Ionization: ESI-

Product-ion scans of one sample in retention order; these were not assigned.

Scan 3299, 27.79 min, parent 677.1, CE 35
peakList = {609.0: 999, 610.1: 79}

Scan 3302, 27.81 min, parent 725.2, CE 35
peakList = {255.0: 176, 256.0: 21, 256.9: 78, 282.9: 26, 284.0: 260, 285.0: 328, 286.0: 53, 309.0: 60, 325.9: 30, 327.0: 122, 327.9: 24, 339.2: 25, 393.2: 31, 459.2: 42, 575.0: 547, 576.2: 144, 579.2: 24, 593.1: 588, 594.1: 196, 609.0: 44, 676.8: 355, 677.7: 999, 678.7: 159}

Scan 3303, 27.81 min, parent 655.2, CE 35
peakList = {467.9: 37, 564.1: 42, 585.7: 29, 595.9: 90, 596.9: 28, 597.9: 43, 601.2: 23, 602.3: 28, 607.0: 21, 608.0: 47, 608.8: 41, 609.9: 41, 617.7: 21, 633.0: 999, 634.0: 329, 635.0: 131, 636.2: 32}

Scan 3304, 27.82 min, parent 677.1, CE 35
peakList = {609.1: 999, 610.1: 66, 630.9: 22}

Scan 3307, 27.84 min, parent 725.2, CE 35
peakList = {227.0: 20, 254.9: 102, 256.1: 34, 257.1: 54, 284.0: 242, 285.1: 244, 286.1: 28, 309.1: 66, 326.1: 26, 327.0: 132, 328.0: 23, 357.1: 21, 459.1: 53, 575.1: 508, 576.2: 151, 593.1: 509, 594.1: 153, 609.0: 51, 610.0: 42, 676.9: 395, 677.8: 999, 678.8: 148}

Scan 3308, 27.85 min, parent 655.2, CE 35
peakList = {404.9: 24, 466.5: 20, 478.1: 23, 535.0: 23, 541.3: 30, 563.4: 26, 564.2: 32, 565.1: 24, 566.0: 25, 572.9: 22, 578.2: 21, 586.8: 23, 587.7: 42, 594.6: 26, 596.0: 91, 596.8: 25, 597.8: 55, 607.8: 71, 608.9: 58, 633.1: 999, 634.0: 402, 635.0: 100, 636.1: 36}

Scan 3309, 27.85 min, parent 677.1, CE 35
peakList = {609.1: 999, 610.1: 75}

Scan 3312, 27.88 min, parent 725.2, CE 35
peakList = {255.1: 97, 257.1: 47, 283.4: 27, 284.2: 171, 285.1: 134, 286.0: 27, 309.1: 23, 327.1: 131, 328.1: 21, 357.1: 39, 459.1: 36, 575.0: 370, 576.2: 84, 593.1: 361, 594.1: 124, 609.0: 39, 610.1: 31, 676.8: 328, 677.8: 999, 678.9: 178, 694.3: 29}

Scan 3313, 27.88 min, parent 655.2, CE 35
peakList = {403.2: 21, 407.3: 29, 447.0: 45, 563.8: 34, 564.7: 25, 587.8: 42, 593.0: 25, 595.6: 50, 596.3: 32, 597.1: 36, 601.5: 40, 608.1: 83, 609.0: 45, 610.1: 32, 633.1: 999, 634.1: 197, 635.1: 111, 636.0: 39}

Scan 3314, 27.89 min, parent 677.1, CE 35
peakList = {609.0: 999, 610.1: 71}

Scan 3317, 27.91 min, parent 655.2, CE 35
peakList = {467.0: 25, 564.0: 74, 586.5: 27, 595.4: 73, 596.3: 61, 597.8: 23, 607.6: 71, 609.0: 54, 633.0: 999, 634.1: 321, 635.1: 75}

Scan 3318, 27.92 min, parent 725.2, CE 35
peakList = {255.0: 80, 256.2: 26, 257.1: 30, 284.0: 131, 285.0: 165, 286.1: 30, 309.0: 40, 327.0: 64, 575.0: 308, 576.1: 105, 593.1: 315, 594.2: 74, 609.1: 52, 610.0: 27, 676.7: 361, 677.8: 999, 678.7: 175, 694.0: 25}

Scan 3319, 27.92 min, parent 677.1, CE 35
peakList = {609.0: 999, 610.1: 78}

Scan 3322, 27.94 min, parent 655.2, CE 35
peakList = {330.0: 21, 467.0: 27, 489.2: 33, 512.8: 33, 564.0: 43, 595.3: 40, 596.3: 53, 598.0: 21, 601.3: 22, 607.1: 25, 607.8: 42, 609.0: 27, 611.1: 43, 623.1: 21, 633.1: 999, 634.1: 310, 635.0: 59, 636.5: 58, 646.1: 33}

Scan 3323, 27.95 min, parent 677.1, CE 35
peakList = {609.1: 999, 610.1: 57, 631.0: 21}

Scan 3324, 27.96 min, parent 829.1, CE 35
peakList = {609.1: 999, 710.0: 25, 728.0: 23, 782.9: 57}

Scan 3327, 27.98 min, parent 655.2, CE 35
peakList = {329.3: 27, 370.2: 25, 417.1: 26, 419.0: 27, 447.1: 50, 489.3: 20, 563.9: 32, 565.9: 22, 595.0: 20, 595.7: 77, 596.8: 61, 601.3: 64, 607.7: 67, 609.0: 40, 609.7: 35, 633.0: 999, 634.0: 375, 635.0: 108, 636.0: 22, 637.3: 23}

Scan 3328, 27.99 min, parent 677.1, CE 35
peakList = {609.0: 999, 610.0: 87, 630.9: 23}

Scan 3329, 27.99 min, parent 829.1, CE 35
peakList = {609.1: 999, 709.9: 29, 727.8: 21, 781.8: 29, 782.9: 71}

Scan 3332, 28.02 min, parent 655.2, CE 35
peakList = {404.1: 21, 425.4: 22, 507.2: 22, 562.8: 53, 564.1: 24, 586.8: 52, 595.3: 30, 596.1: 55, 596.8: 22, 601.2: 25, 602.6: 25, 607.7: 51, 608.7: 43, 629.6: 22, 631.2: 28, 633.0: 999, 634.1: 347, 635.2: 68, 636.1: 20}

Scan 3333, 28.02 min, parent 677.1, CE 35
peakList = {609.0: 999, 610.1: 86}

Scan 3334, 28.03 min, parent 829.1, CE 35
peakList = {609.2: 999, 727.6: 35, 781.9: 27, 783.0: 65}

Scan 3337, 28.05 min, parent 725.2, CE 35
peakList = {226.9: 42, 255.0: 205, 256.1: 27, 257.1: 119, 281.4: 23, 282.9: 58, 284.0: 372, 285.0: 365, 286.2: 57, 309.1: 67, 326.3: 40, 327.1: 187, 339.1: 38, 357.1: 35, 393.2: 47, 458.9: 50, 460.0: 23, 575.1: 823, 576.1: 295, 579.0: 32, 593.0: 907, 594.1: 243, 595.0: 26, 609.2: 72, 610.2: 28, 676.8: 249, 677.8: 999, 678.7: 221}

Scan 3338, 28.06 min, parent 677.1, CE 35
peakList = {609.0: 999, 610.1: 83}

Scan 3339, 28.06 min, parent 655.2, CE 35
peakList = {300.9: 25, 403.3: 31, 466.9: 39, 467.8: 20, 479.6: 23, 488.9: 32, 543.4: 46, 551.3: 20, 564.1: 52, 584.8: 28, 586.7: 59, 587.8: 37, 595.2: 44, 596.1: 60, 596.9: 53, 601.5: 54, 608.1: 87, 608.8: 67, 610.0: 33, 633.0: 999, 634.0: 392, 635.2: 68, 637.1: 46, 638.3: 20, 645.5: 35}

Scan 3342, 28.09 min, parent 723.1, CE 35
peakList = {255.0: 82, 256.9: 34, 284.0: 115, 285.0: 123, 309.0: 37, 327.0: 61, 459.1: 32, 575.2: 290, 593.1: 337, 609.0: 62, 675.1: 26, 676.7: 999}

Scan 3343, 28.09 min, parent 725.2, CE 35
peakList = {227.0: 21, 255.0: 220, 255.9: 72, 256.9: 114, 281.0: 22, 283.3: 68, 284.0: 413, 285.0: 430, 286.0: 73, 309.0: 90, 310.1: 24, 326.2: 38, 327.1: 194, 328.2: 51, 339.1: 26, 357.1: 49, 392.9: 60, 430.9: 28, 459.0: 72, 575.1: 953, 576.2: 312, 577.2: 53, 593.1: 999, 594.0: 287, 595.1: 61, 677.9: 29, 678.8: 127}

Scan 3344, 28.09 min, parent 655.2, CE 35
peakList = {329.1: 32, 403.1: 22, 466.8: 87, 509.0: 24, 512.9: 36, 560.8: 22, 566.1: 37, 586.8: 31, 595.0: 42, 595.9: 33, 598.7: 29, 607.2: 28, 608.8: 59, 609.7: 32, 612.2: 30, 633.0: 999, 634.1: 327, 635.1: 129, 636.1: 41}

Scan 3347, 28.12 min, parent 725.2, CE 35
peakList = {255.1: 210, 256.0: 53, 257.1: 136, 281.2: 37, 282.9: 59, 283.9: 484, 284.9: 469, 286.0: 108, 299.2: 31, 308.9: 124, 326.0: 26, 327.0: 225, 328.1: 37, 338.9: 43, 357.0: 43, 392.9: 33, 430.9: 30, 459.1: 77, 547.1: 26, 575.0: 999, 576.0: 298, 577.0: 31, 579.2: 47, 593.1: 995, 594.1: 385, 676.9: 83, 677.8: 249, 678.7: 51}

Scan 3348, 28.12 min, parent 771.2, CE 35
peakList = {270.9: 144, 300.3: 157, 301.1: 597, 401.1: 204, 434.2: 193, 463.1: 598, 464.1: 233, 482.9: 531, 547.1: 383, 594.5: 183, 621.3: 156, 670.8: 220, 672.2: 239, 688.4: 199, 697.3: 220, 701.1: 316, 702.6: 340, 704.2: 157, 723.4: 708, 724.2: 493, 724.9: 999, 725.6: 357, 726.4: 220, 737.0: 228, 748.6: 544, 749.2: 202, 750.1: 343, 754.0: 163}

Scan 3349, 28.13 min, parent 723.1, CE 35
peakList = {227.1: 34, 255.1: 173, 256.9: 60, 281.1: 22, 283.0: 53, 283.9: 224, 285.0: 251, 309.0: 76, 326.2: 38, 327.1: 135, 339.0: 39, 357.1: 28, 459.1: 53, 575.0: 757, 579.2: 20, 593.2: 782, 609.0: 50, 676.8: 999}

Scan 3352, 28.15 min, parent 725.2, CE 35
peakList = {227.1: 51, 255.1: 253, 256.1: 59, 257.1: 125, 281.1: 27, 283.1: 41, 284.0: 559, 285.0: 558, 286.1: 89, 309.1: 127, 326.1: 45, 327.0: 249, 328.0: 71, 338.9: 40, 357.2: 36, 393.0: 32, 459.0: 53, 531.0: 23, 575.0: 996, 576.0: 279, 579.2: 20, 593.1: 999, 594.2: 336, 677.1: 34, 677.8: 157, 678.7: 39}

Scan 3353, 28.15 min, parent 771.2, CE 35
peakList = {301.0: 257, 400.4: 139, 418.9: 136, 461.0: 134, 463.1: 952, 469.1: 274, 483.0: 151, 528.4: 161, 605.7: 178, 609.0: 312, 623.4: 156, 638.7: 193, 671.0: 357, 703.1: 302, 709.2: 169, 722.5: 326, 723.4: 519, 724.3: 497, 725.2: 747, 725.9: 145, 727.0: 145, 733.1: 183, 737.5: 193, 746.7: 340, 749.0: 999, 750.1: 279, 751.2: 611, 752.6: 366}

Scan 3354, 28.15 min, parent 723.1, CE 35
peakList = {227.1: 39, 255.0: 268, 256.3: 27, 257.1: 119, 281.1: 23, 282.9: 38, 284.0: 403, 285.1: 409, 299.0: 22, 309.0: 85, 327.0: 246, 339.1: 34, 357.1: 46, 369.2: 22, 393.0: 30, 459.1: 81, 575.1: 929, 593.2: 999, 609.1: 48, 676.7: 711, 707.1: 21}

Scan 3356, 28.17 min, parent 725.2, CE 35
peakList = {227.2: 30, 255.0: 249, 256.0: 36, 257.0: 93, 281.0: 34, 283.9: 495, 285.0: 514, 286.1: 63, 299.1: 31, 309.1: 114, 325.9: 43, 327.1: 254, 328.2: 47, 339.1: 34, 351.2: 21, 357.2: 42, 358.2: 21, 393.2: 50, 431.2: 30, 459.1: 70, 575.1: 945, 576.1: 245, 577.1: 33, 579.3: 28, 593.1: 999, 594.1: 305, 595.2: 31, 677.9: 109}

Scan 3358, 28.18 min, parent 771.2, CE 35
peakList = {301.1: 80, 302.1: 77, 394.1: 99, 398.9: 76, 463.1: 667, 463.9: 237, 464.9: 104, 483.1: 143, 546.9: 116, 609.2: 282, 616.9: 181, 627.2: 79, 637.0: 347, 639.1: 145, 658.0: 142, 687.3: 168, 701.1: 124, 702.8: 80, 723.9: 244, 724.9: 160, 725.8: 154, 737.1: 164, 738.1: 135, 746.6: 264, 749.0: 999, 750.1: 102, 752.4: 82, 753.1: 88}

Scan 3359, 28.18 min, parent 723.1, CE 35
peakList = {226.7: 46, 255.0: 253, 257.1: 99, 282.9: 24, 284.0: 352, 285.1: 377, 309.0: 128, 326.3: 26, 327.0: 197, 339.1: 33, 357.0: 52, 393.0: 27, 431.2: 30, 459.0: 41, 575.1: 999, 579.1: 34, 593.1: 803, 676.7: 381}

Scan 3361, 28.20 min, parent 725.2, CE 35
peakList = {226.9: 33, 253.0: 25, 255.1: 250, 256.0: 48, 257.1: 134, 281.2: 28, 283.4: 88, 284.1: 382, 285.0: 472, 286.0: 71, 299.1: 21, 309.1: 86, 326.3: 25, 327.0: 299, 328.1: 29, 339.2: 39, 357.2: 66, 393.1: 36, 431.1: 28, 459.0: 86, 575.0: 999, 576.0: 296, 577.0: 28, 579.3: 26, 593.1: 906, 594.2: 216, 605.0: 21, 677.7: 59}

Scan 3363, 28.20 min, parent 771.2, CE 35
peakList = {242.9: 187, 400.9: 96, 463.1: 999, 464.2: 147, 483.3: 540, 602.3: 102, 608.9: 202, 619.0: 348, 620.0: 90, 621.1: 194, 637.0: 121, 638.2: 140, 677.5: 107, 681.2: 165, 701.5: 108, 703.8: 168, 706.9: 88, 709.2: 111, 723.0: 329, 724.2: 234, 725.1: 230, 726.0: 120, 726.9: 193, 736.9: 156, 749.2: 611, 750.0: 378, 751.2: 134, 752.4: 254}

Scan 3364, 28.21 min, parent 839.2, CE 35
peakList = {379.1: 21, 597.0: 29, 601.4: 25, 631.6: 29, 702.9: 22, 725.0: 999, 726.1: 270, 727.2: 27, 747.2: 146, 748.1: 70, 748.9: 37, 791.0: 327, 792.0: 152, 792.9: 154, 794.1: 30, 814.3: 36}

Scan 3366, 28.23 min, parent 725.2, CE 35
peakList = {226.8: 31, 254.9: 237, 256.0: 54, 257.1: 97, 283.1: 31, 284.0: 416, 285.0: 420, 286.1: 54, 309.1: 94, 310.0: 33, 326.0: 33, 327.0: 186, 328.0: 49, 339.0: 39, 356.9: 25, 431.1: 28, 459.1: 54, 460.0: 23, 575.0: 810, 576.1: 283, 577.0: 36, 579.1: 24, 593.1: 999, 594.1: 242, 595.1: 31, 677.7: 52}

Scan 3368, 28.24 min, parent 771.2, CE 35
peakList = {301.0: 88, 330.2: 83, 389.0: 70, 433.0: 94, 462.0: 76, 463.1: 999, 464.1: 153, 465.0: 89, 483.2: 189, 528.9: 84, 609.1: 150, 633.2: 151, 637.0: 82, 638.1: 100, 670.1: 79, 671.0: 95, 701.5: 182, 723.8: 279, 726.2: 110, 727.1: 102, 735.4: 78, 737.0: 445, 738.0: 440, 747.8: 302, 749.2: 551, 750.2: 228, 751.1: 221, 751.9: 241}

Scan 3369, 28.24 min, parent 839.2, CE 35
peakList = {597.1: 112, 599.3: 99, 600.2: 28, 601.2: 23, 619.0: 23, 631.3: 67, 632.3: 23, 725.1: 999, 726.1: 189, 747.3: 79, 748.2: 37, 748.9: 25, 750.1: 29, 769.0: 25, 770.3: 28, 790.9: 206, 791.8: 181, 792.9: 182, 793.6: 24, 801.0: 30}

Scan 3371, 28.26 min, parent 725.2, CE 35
peakList = {227.0: 39, 255.0: 300, 256.1: 33, 257.1: 160, 258.0: 23, 280.8: 21, 283.1: 35, 284.0: 460, 285.0: 517, 286.1: 56, 309.0: 113, 326.0: 40, 327.0: 251, 328.2: 36, 339.1: 33, 357.1: 71, 393.0: 44, 431.1: 38, 459.2: 51, 575.1: 864, 576.1: 312, 577.2: 23, 579.1: 26, 593.1: 999, 594.2: 376, 595.3: 29, 677.8: 54}

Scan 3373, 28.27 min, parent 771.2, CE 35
peakList = {330.1: 261, 359.4: 120, 463.2: 999, 464.8: 85, 483.1: 96, 609.1: 350, 619.0: 264, 620.0: 143, 620.9: 98, 636.8: 254, 638.0: 205, 673.0: 191, 700.7: 114, 702.8: 197, 722.9: 292, 723.9: 200, 724.8: 276, 725.8: 244, 736.9: 457, 737.9: 312, 739.0: 192, 746.3: 120, 748.2: 89, 749.1: 964, 750.1: 208, 751.1: 336, 752.5: 288, 754.1: 139}

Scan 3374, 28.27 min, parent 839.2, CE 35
peakList = {378.9: 73, 380.0: 41, 498.8: 24, 597.2: 140, 598.2: 35, 599.1: 42, 600.4: 22, 601.6: 37, 609.0: 48, 631.1: 112, 674.5: 20, 686.7: 23, 725.1: 999, 726.1: 180, 727.1: 56, 747.2: 122, 748.2: 50, 752.8: 26, 790.5: 83, 791.1: 237, 792.1: 126, 793.0: 239, 794.3: 74, 797.1: 23, 801.0: 45, 821.3: 38}

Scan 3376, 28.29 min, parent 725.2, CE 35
peakList = {226.9: 33, 255.0: 305, 256.1: 75, 257.1: 115, 281.1: 36, 282.7: 41, 284.0: 419, 285.0: 549, 286.1: 91, 299.0: 26, 309.0: 116, 326.0: 35, 327.0: 243, 327.8: 38, 339.2: 37, 351.0: 28, 357.1: 34, 393.0: 58, 431.0: 34, 458.9: 51, 575.0: 865, 576.1: 337, 579.1: 58, 592.5: 65, 593.1: 999, 594.1: 331, 595.2: 27, 677.9: 89}

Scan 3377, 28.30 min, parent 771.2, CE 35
peakList = {399.9: 103, 460.9: 274, 463.1: 999, 464.1: 97, 483.1: 238, 527.3: 97, 549.2: 166, 574.6: 179, 632.3: 107, 634.6: 93, 690.4: 92, 700.6: 325, 702.0: 189, 702.8: 155, 703.9: 121, 723.9: 345, 724.7: 299, 725.8: 362, 726.6: 96, 736.0: 121, 737.0: 741, 738.1: 448, 747.4: 216, 749.0: 238, 750.1: 411, 751.2: 276, 753.5: 173, 755.4: 155}

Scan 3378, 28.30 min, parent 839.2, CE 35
peakList = {597.1: 560, 598.1: 121, 600.8: 51, 601.7: 102, 602.6: 63, 626.1: 49, 631.3: 156, 633.3: 74, 644.1: 43, 678.0: 42, 725.0: 999, 726.1: 271, 743.5: 42, 745.8: 49, 747.0: 248, 748.1: 84, 749.5: 65, 768.7: 63, 771.8: 62, 789.4: 44, 791.1: 322, 792.1: 316, 793.1: 290, 794.1: 50, 795.2: 79, 801.3: 96, 810.9: 57, 819.1: 47}

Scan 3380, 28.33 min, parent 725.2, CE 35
peakList = {227.0: 47, 255.0: 279, 256.0: 31, 257.0: 103, 281.1: 34, 283.2: 59, 284.0: 440, 285.0: 417, 286.0: 81, 309.2: 80, 311.1: 21, 326.0: 34, 327.0: 226, 328.0: 42, 338.9: 28, 393.0: 31, 430.9: 24, 459.1: 60, 575.1: 999, 576.2: 287, 577.2: 20, 593.1: 943, 594.1: 340, 657.0: 31, 677.9: 153, 678.8: 53}

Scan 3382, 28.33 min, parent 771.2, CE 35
peakList = {424.4: 110, 463.2: 264, 518.7: 85, 549.2: 91, 594.7: 85, 596.3: 115, 609.6: 121, 637.0: 167, 674.2: 101, 675.0: 108, 680.5: 148, 700.6: 260, 702.5: 142, 703.5: 203, 707.1: 83, 723.0: 154, 723.6: 168, 724.5: 703, 725.4: 470, 727.0: 230, 737.1: 999, 738.3: 366, 747.0: 168, 748.8: 79, 750.1: 135, 751.1: 454, 752.8: 222, 754.2: 87}
